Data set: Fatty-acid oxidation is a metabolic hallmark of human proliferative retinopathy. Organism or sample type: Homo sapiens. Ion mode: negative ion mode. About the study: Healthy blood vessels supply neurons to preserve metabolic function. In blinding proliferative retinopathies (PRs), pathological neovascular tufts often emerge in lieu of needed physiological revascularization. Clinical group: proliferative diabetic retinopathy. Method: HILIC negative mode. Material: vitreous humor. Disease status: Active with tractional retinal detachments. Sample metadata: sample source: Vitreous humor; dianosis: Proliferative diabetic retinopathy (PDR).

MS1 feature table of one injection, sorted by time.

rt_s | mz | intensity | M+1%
235 | 538.327 | 3.8e5 | -
235 | 557.335 | 3.7e5 | -
235 | 571.350 | 3.3e5 | -
235 | 250.968 | 2.9e5 | -
235 | 689.416 | 2.8e5 | -
235 | 266.076 | 2.7e5 | -
235 | 241.031 | 2.5e5 | -
235 | 245.064 | 2.4e5 | -
235 | 522.296 | 2.3e5 | -
235 | 604.897 | 2.2e5 | -
235 | 329.128 | 2.1e5 | -
235 | 111.006 | 2.0e5 | -
235 | 231.049 | 2.0e5 | -
235 | 230.983 | 1.9e5 | -
235 | 108.991 | 1.9e5 | -
235 | 256.539 | 1.7e5 | -
235 | 543.317 | 1.6e5 | -
236 | 515.323 | 1.4e6 | 30
236 | 313.052 | 1.4e6 | -
236 | 198.976 | 1.2e6 | -
236 | 555.356 | 1.0e6 | -
236 | 498.297 | 6.0e5 | -
236 | 524.312 | 5.8e5 | 26
236 | 584.382 | 3.0e5 | -
236 | 472.281 | 2.7e5 | -
236 | 117.372 | 2.7e5 | -
236 | 512.312 | 2.7e5 | -
236 | 583.350 | 2.6e5 | -
236 | 332.971 | 1.9e5 | -
236 | 414.975 | 1.9e5 | -
236 | 315.112 | 1.9e6 | 9
236 | 168.078 | 1.6e6 | -
236 | 567.356 | 4.7e5 | -
236 | 338.938 | 4.3e5 | -
236 | 280.092 | 3.1e5 | -
236 | 258.931 | 2.5e5 | -
236 | 499.281 | 1.9e5 | -
236 | 272.075 | 1.8e5 | -
236 | 269.088 | 6.0e5 | -
236 | 312.986 | 2.6e5 | -
236 | 473.266 | 2.3e5 | -
236 | 283.085 | 1.9e5 | -
236 | 226.037 | 1.8e5 | -
237 | 160.999 | 5.0e5 | -
237 | 256.934 | 4.7e5 | -
237 | 340.935 | 3.7e5 | -
237 | 117.976 | 3.5e5 | -
237 | 314.893 | 2.6e5 | -
237 | 452.948 | 1.8e5 | -
237 | 286.945 | 3.7e5 | -
237 | 368.948 | 3.4e5 | -
237 | 174.931 | 2.9e5 | -
237 | 102.957 | 2.6e5 | -
237 | 420.941 | 2.4e5 | -
237 | 344.904 | 2.3e5 | -
237 | 288.942 | 2.6e5 | -
237 | 318.953 | 2.6e5 | -
237 | 226.924 | 2.1e5 | -
237 | 370.945 | 2.0e5 | -
237 | 175.098 | 1.9e5 | -
237 | 234.887 | 1.7e5 | -
237 | 177.023 | 1.0e6 | -
237 | 204.942 | 6.8e5 | -
237 | 320.859 | 4.3e5 | -
237 | 114.986 | 3.4e5 | -
237 | 316.890 | 2.5e5 | -
237 | 346.901 | 2.5e5 | -
237 | 186.114 | 2.5e5 | -
237 | 288.986 | 2.4e5 | -
237 | 324.853 | 2.2e5 | -
237 | 290.849 | 1.8e5 | -
237 | 558.596 | 1.6e5 | -
238 | 210.088 | 5.0e5 | -
238 | 264.897 | 4.2e5 | -
238 | 90.030 | 3.8e5 | -
238 | 290.991 | 3.4e5 | -
238 | 292.988 | 3.1e5 | -
238 | 142.051 | 2.7e5 | -
238 | 374.914 | 2.6e5 | -
238 | 292.846 | 2.1e5 | -
238 | 176.039 | 1.6e5 | -
238 | 201.058 | 1.6e5 | -
238 | 263.104 | 1.9e6 | 15
238 | 134.895 | 1.7e6 | -
238 | 197.808 | 9.7e5 | -
238 | 195.811 | 8.4e5 | -
238 | 191.093 | 7.9e5 | -
238 | 136.892 | 5.9e5 | -
238 | 217.083 | 4.0e5 | -
238 | 316.956 | 3.7e5 | -
238 | 98.025 | 3.7e5 | -
238 | 163.061 | 3.6e5 | -
238 | 125.001 | 3.5e5 | -
238 | 231.098 | 3.4e5 | -
238 | 255.822 | 3.0e5 | -
238 | 209.057 | 2.9e5 | -
238 | 135.895 | 2.8e5 | -
238 | 376.911 | 2.2e5 | -
238 | 232.890 | 1.6e5 | -
238 | 212.002 | 1.3e6 | -
238 | 74.025 | 1.1e6 | -
238 | 132.997 | 9.4e5 | -
238 | 468.327 | 9.2e5 | 24
238 | 202.072 | 8.7e5 | -
238 | 204.088 | 7.3e5 | -
238 | 138.875 | 6.2e5 | -
238 | 258.997 | 6.0e5 | -
238 | 174.077 | 3.7e5 | -
238 | 562.590 | 3.1e5 | -
238 | 256.077 | 3.0e5 | -
238 | 173.009 | 2.9e5 | -
238 | 257.819 | 2.7e5 | -
238 | 161.046 | 1.2e6 | -
238 | 205.017 | 1.1e6 | -
238 | 254.080 | 8.7e5 | -
238 | 206.939 | 5.3e5 | -
238 | 145.014 | 5.2e5 | -
238 | 322.856 | 4.7e5 | -
238 | 199.805 | 4.4e5 | -
238 | 502.633 | 3.8e5 | -
238 | 388.713 | 2.8e5 | -
238 | 249.025 | 2.6e5 | -
238 | 250.075 | 2.5e5 | -
238 | 140.873 | 2.2e5 | -
238 | 134.061 | 2.1e5 | -
238 | 142.023 | 1.6e5 | -
238 | 309.082 | 1.6e5 | -
239 | 303.072 | 5.2e5 | -
239 | 324.763 | 4.9e5 | -
239 | 262.900 | 4.6e5 | -
239 | 442.677 | 4.6e5 | -
239 | 504.630 | 4.2e5 | -
239 | 446.671 | 3.5e5 | -
239 | 260.994 | 3.2e5 | -
239 | 158.046 | 2.0e5 | -
239 | 129.039 | 6.0e5 | -
239 | 136.878 | 5.8e5 | -
239 | 330.754 | 4.6e5 | -
239 | 560.593 | 2.6e5 | -
239 | 71.014 | 6.6e5 | -
239 | 444.674 | 5.2e5 | -
239 | 500.636 | 3.2e5 | -
239 | 224.948 | 1.9e5 | -
239 | 386.716 | 5.0e5 | -
239 | 489.282 | 2.3e5 | -
239 | 274.792 | 1.9e5 | -
240 | 328.757 | 8.8e5 | -
240 | 117.056 | 5.8e5 | -
240 | 384.719 | 4.9e5 | -
240 | 382.722 | 2.5e5 | -
240 | 329.088 | 1.2e6 | 20
240 | 272.795 | 9.5e5 | -
240 | 214.836 | 3.9e5 | -
240 | 249.045 | 3.8e5 | -
240 | 192.998 | 1.8e5 | -
240 | 212.839 | 1.2e6 | -
240 | 326.760 | 9.8e5 | -
240 | 236.077 | 3.2e5 | -
240 | 288.091 | 8.6e5 | -
240 | 83.014 | 2.3e5 | -
241 | 208.845 | 1.9e6 | -
241 | 195.033 | 1.0e6 | -
241 | 300.994 | 6.7e5 | -
241 | 666.980 | 3.1e5 | -
241 | 337.096 | 2.4e5 | -
241 | 193.018 | 6.7e5 | -
241 | 174.017 | 5.9e5 | -
241 | 185.994 | 2.9e5 | -
241 | 190.072 | 2.7e5 | -
241 | 94.922 | 2.7e5 | -
241 | 146.046 | 1.9e6 | -
241 | 235.028 | 1.7e6 | -
241 | 270.975 | 5.3e5 | -
241 | 174.077 | 4.6e5 | -
241 | 99.009 | 3.9e5 | -
241 | 429.090 | 2.1e5 | -
242 | 154.881 | 1.8e6 | -
242 | 82.030 | 1.7e6 | -
242 | 227.968 | 4.6e5 | -
242 | 149.994 | 1.7e5 | -
242 | 415.074 | 4.3e5 | -
242 | 322.957 | 2.9e5 | -
242 | 100.040 | 2.7e5 | -
242 | 345.156 | 2.6e5 | -
242 | 143.035 | 2.4e5 | -
242 | 309.082 | 2.2e5 | -
242 | 167.013 | 1.8e5 | -
242 | 75.067 | 1.6e5 | -
242 | 376.967 | 8.9e5 | -
242 | 85.361 | 2.3e5 | -
242 | 115.021 | 2.0e5 | -
242 | 206.935 | 2.0e5 | -
242 | 236.572 | 1.9e5 | -
242 | 323.045 | 1.6e5 | -
242 | 156.878 | 2.6e5 | -
243 | 216.088 | 7.2e5 | -
243 | 305.945 | 5.9e5 | 14
243 | 228.965 | 4.2e5 | -
243 | 306.943 | 3.7e5 | -
243 | 130.902 | 3.4e5 | -
243 | 358.957 | 1.7e5 | -
243 | 311.902 | 1.6e5 | -
243 | 341.001 | 1.1e6 | 12
243 | 280.979 | 8.4e5 | -
243 | 286.935 | 7.3e5 | -
243 | 318.962 | 5.2e5 | -
243 | 251.023 | 3.9e5 | -
243 | 311.893 | 2.1e5 | -
243 | 149.991 | 2.0e5 | -
243 | 329.000 | 1.7e5 | -
243 | 163.007 | 1.6e5 | -
243 | 364.913 | 1.7e6 | 22
243 | 397.151 | 3.5e5 | -
243 | 93.997 | 3.3e5 | -
243 | 145.062 | 2.5e5 | -
243 | 99.227 | 2.2e5 | -
243 | 140.976 | 1.1e6 | -
243 | 292.892 | 7.4e5 | -
243 | 240.984 | 4.7e5 | -
243 | 87.210 | 2.6e5 | -
243 | 90.896 | 2.3e5 | -
243 | 171.041 | 2.2e5 | -
243 | 293.891 | 1.9e5 | -
243 | 370.869 | 1.6e5 | -
244 | 187.073 | 1.4e6 | 11
244 | 310.902 | 7.5e5 | -
244 | 246.081 | 2.0e5 | -
244 | 378.929 | 1.9e5 | -
244 | 308.935 | 1.8e5 | -
244 | 418.978 | 1.8e5 | -
244 | 481.245 | 1.6e5 | -
244 | 75.009 | 1.9e5 | -
244 | 263.846 | 1.9e5 | -
244 | 212.064 | 1.7e5 | -
244 | 87.973 | 7.0e5 | -
244 | 253.935 | 1.8e5 | -
244 | 140.976 | 1.4e6 | -
244 | 142.973 | 1.3e6 | -
244 | 70.946 | 9.2e5 | -
244 | 200.932 | 6.6e5 | -
244 | 193.979 | 5.8e5 | -
244 | 205.887 | 4.9e5 | -
244 | 144.970 | 4.5e5 | -
244 | 123.949 | 3.3e5 | -
244 | 106.923 | 2.2e5 | -
244 | 258.890 | 2.2e5 | -
244 | 248.979 | 1.7e5 | -
244 | 145.931 | 1.6e5 | -
244 | 251.938 | 1.6e5 | -
244 | 313.891 | 1.6e5 | -
245 | 245.078 | 2.0e6 | -
245 | 72.943 | 8.0e5 | -
245 | 203.068 | 4.3e5 | -
245 | 125.946 | 3.9e5 | -
245 | 197.973 | 3.3e5 | -
245 | 361.939 | 1.7e5 | -
245 | 169.062 | 1.6e6 | -
245 | 300.040 | 1.1e6 | -
245 | 195.976 | 6.8e5 | -
245 | 198.935 | 5.3e5 | -
245 | 230.115 | 4.6e5 | -
245 | 203.890 | 3.7e5 | -
245 | 444.242 | 3.4e5 | 12
245 | 292.946 | 2.7e5 | -
245 | 144.870 | 2.5e5 | -
245 | 146.867 | 2.3e5 | -
245 | 236.060 | 1.9e5 | -
245 | 328.923 | 1.8e5 | -
245 | 89.970 | 4.9e5 | -
245 | 128.905 | 3.4e5 | -
245 | 130.087 | 2.7e5 | -
245 | 233.924 | 4.6e5 | -
245 | 202.929 | 3.2e5 | -
245 | 246.940 | 2.8e5 | -
245 | 73.029 | 2.7e5 | -
245 | 207.884 | 2.5e5 | -
245 | 74.940 | 2.3e5 | -
245 | 504.207 | 1.9e5 | -
245 | 108.920 | 1.9e5 | -
245 | 306.938 | 1.7e5 | -
245 | 90.993 | 1.7e5 | -
246 | 268.901 | 5.3e5 | -
246 | 258.921 | 3.5e5 | -
246 | 312.908 | 3.3e5 | -
246 | 341.125 | 2.4e5 | -
246 | 147.928 | 1.8e5 | -
246 | 174.955 | 4.1e5 | -
246 | 337.151 | 2.5e5 | -
246 | 310.912 | 1.7e5 | -
246 | 503.204 | 6.1e5 | -
246 | 470.257 | 3.2e5 | -
246 | 212.085 | 1.8e5 | -
247 | 103.040 | 2.0e6 | -
247 | 154.947 | 1.6e6 | -
247 | 186.974 | 9.7e5 | -
247 | 250.945 | 8.5e5 | -
247 | 214.969 | 7.3e5 | -
247 | 190.924 | 5.9e5 | -
247 | 173.958 | 5.3e5 | -
247 | 330.919 | 3.3e5 | -
247 | 215.067 | 3.3e5 | -
247 | 192.921 | 2.8e5 | -
247 | 275.034 | 2.5e5 | -
247 | 270.898 | 2.4e5 | -
247 | 74.025 | 1.1e6 | -
247 | 168.963 | 1.9e5 | -
247 | 212.064 | 1.8e5 | -
247 | 152.996 | 2.6e5 | -
247 | 116.035 | 1.6e6 | -
247 | 217.083 | 9.3e5 | 12
247 | 130.889 | 8.5e5 | 13
247 | 141.011 | 3.0e5 | -
247 | 198.954 | 2.4e5 | -
247 | 314.906 | 1.6e5 | -
248 | 252.942 | 4.1e5 | -
248 | 128.892 | 7.5e5 | -
248 | 139.051 | 3.5e5 | -
248 | 211.931 | 7.0e5 | 18
248 | 185.057 | 4.2e5 | -
248 | 339.034 | 3.1e5 | -
248 | 232.083 | 2.3e5 | -
248 | 276.932 | 1.5e5 | -
248 | 280.086 | 1.3e6 | 13
248 | 217.030 | 9.8e5 | 10
248 | 263.054 | 9.3e5 | -
248 | 325.019 | 6.5e5 | -
248 | 92.931 | 3.9e5 | -
248 | 132.886 | 3.3e5 | -
248 | 289.057 | 3.2e5 | -
248 | 84.045 | 3.0e5 | -
248 | 210.940 | 2.3e5 | -
248 | 250.037 | 2.2e5 | -
249 | 212.064 | 2.7e5 | -
249 | 327.016 | 2.3e5 | -
249 | 175.025 | 2.0e5 | -
249 | 116.072 | 1.2e6 | -
249 | 74.025 | 9.5e5 | -
249 | 513.299 | 2.2e5 | -
249 | 163.061 | 7.0e5 | -
249 | 248.040 | 5.2e5 | -
249 | 212.928 | 5.0e5 | -
249 | 250.042 | 3.6e5 | -
249 | 262.060 | 2.2e5 | 22
249 | 500.636 | 2.0e5 | -
249 | 262.075 | 1.8e5 | -
249 | 250.981 | 1.7e5 | -
249 | 129.019 | 1.5e6 | -
249 | 251.035 | 2.5e5 | -
249 | 130.996 | 2.3e5 | -
249 | 217.102 | 1.8e5 | -
250 | 127.001 | 1.3e6 | -
250 | 288.909 | 1.0e6 | -
250 | 248.045 | 9.1e5 | -
250 | 222.950 | 8.3e5 | -
250 | 98.025 | 4.8e5 | -
250 | 292.140 | 3.9e5 | -
250 | 287.912 | 3.2e5 | 15
250 | 234.921 | 3.0e5 | -
250 | 130.957 | 2.5e5 | -
250 | 364.890 | 2.1e5 | -
250 | 300.928 | 1.9e5 | -
250 | 147.066 | 2.4e5 | -
250 | 92.931 | 2.2e5 | -
250 | 192.959 | 2.0e5 | -
250 | 216.099 | 1.8e6 | -
250 | 164.836 | 3.0e5 | -
250 | 100.497 | 2.2e5 | -
250 | 388.713 | 1.7e5 | -
251 | 142.051 | 1.6e6 | 6
251 | 116.072 | 1.4e6 | -
251 | 103.040 | 1.2e6 | -
251 | 160.842 | 1.1e6 | -
251 | 197.808 | 9.4e5 | -
251 | 176.056 | 9.0e5 | 5
251 | 141.011 | 7.3e5 | -
251 | 159.078 | 7.2e5 | -
251 | 136.892 | 5.5e5 | -
251 | 155.046 | 5.5e5 | -
251 | 233.078 | 3.7e5 | -
251 | 145.014 | 3.3e5 | -
251 | 210.974 | 3.3e5 | -
251 | 228.099 | 2.7e5 | -
251 | 290.848 | 2.4e5 | -
251 | 162.023 | 2.4e5 | -
251 | 207.051 | 1.6e5 | -
251 | 162.839 | 9.4e5 | -
251 | 211.028 | 8.3e5 | 5
251 | 308.081 | 4.7e5 | -
251 | 292.846 | 2.8e5 | -
251 | 274.052 | 2.3e5 | -
251 | 290.088 | 1.7e5 | -
251 | 134.895 | 1.7e6 | -
251 | 189.088 | 1.5e6 | 9
251 | 193.072 | 8.2e5 | -
251 | 101.024 | 7.2e5 | -
251 | 195.811 | 7.1e5 | -
251 | 147.030 | 6.1e5 | -
251 | 85.029 | 4.8e5 | -
251 | 99.009 | 4.2e5 | -
251 | 199.805 | 4.2e5 | -
